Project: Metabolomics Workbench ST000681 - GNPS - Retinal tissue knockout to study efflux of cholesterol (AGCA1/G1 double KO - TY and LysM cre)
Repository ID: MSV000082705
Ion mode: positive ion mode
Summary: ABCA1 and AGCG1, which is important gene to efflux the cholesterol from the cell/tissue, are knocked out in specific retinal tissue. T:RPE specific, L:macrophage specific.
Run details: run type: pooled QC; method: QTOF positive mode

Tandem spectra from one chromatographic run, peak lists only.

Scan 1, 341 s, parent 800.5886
184.0733|29
778.5408|8
792.5577|100
800.5809|10

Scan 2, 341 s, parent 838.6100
184.0727|13
780.5537|100
792.5569|22
800.5765|5
838.6080|23

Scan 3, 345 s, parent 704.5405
86.0969|3
124.9994|9
184.0724|100
184.8555|8
184.9621|6
185.0743|47
686.5674|23
702.3357|10

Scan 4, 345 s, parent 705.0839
124.9994|3
184.0726|100
185.0754|27
186.0769|8

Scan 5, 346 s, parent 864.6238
184.0730|13
520.5074|3
521.5119|5
522.5137|7
756.5546|6
788.5929|11
806.5702|100
846.6212|16
864.6273|36

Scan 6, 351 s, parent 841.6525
184.0728|16
744.5551|12
782.5692|8
783.5719|100

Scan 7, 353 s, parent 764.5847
184.0731|78
185.0752|10
623.5036|25
706.5411|41
730.5962|100

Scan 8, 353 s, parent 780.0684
184.0726|83
561.4875|3
577.5193|4
583.4624|14
623.5052|9
625.5142|5
706.5359|14
707.4581|17
708.5502|4
721.4731|4
730.5909|16
764.5496|23
766.5406|100

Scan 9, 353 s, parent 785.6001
184.0727|62
185.0758|18
186.0771|13
766.5371|12
780.5558|100

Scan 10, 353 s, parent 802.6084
184.0728|21
185.0759|3
219.1738|17
220.1774|8
619.4711|11
743.4654|11
744.5540|61
780.5555|5
785.5806|100

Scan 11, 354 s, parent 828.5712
146.9812|6
184.0722|10
599.5016|8
621.4861|34
623.5024|7
645.4858|78
745.4821|34
769.4792|86
770.5686|28
804.5535|100
810.6017|4
825.9116|4

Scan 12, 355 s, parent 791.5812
184.0731|27
369.3515|8
370.3550|8
404.3885|3
405.3925|3
732.5522|9
733.5563|100
738.5466|6
754.5349|4
776.5806|60
791.5923|43
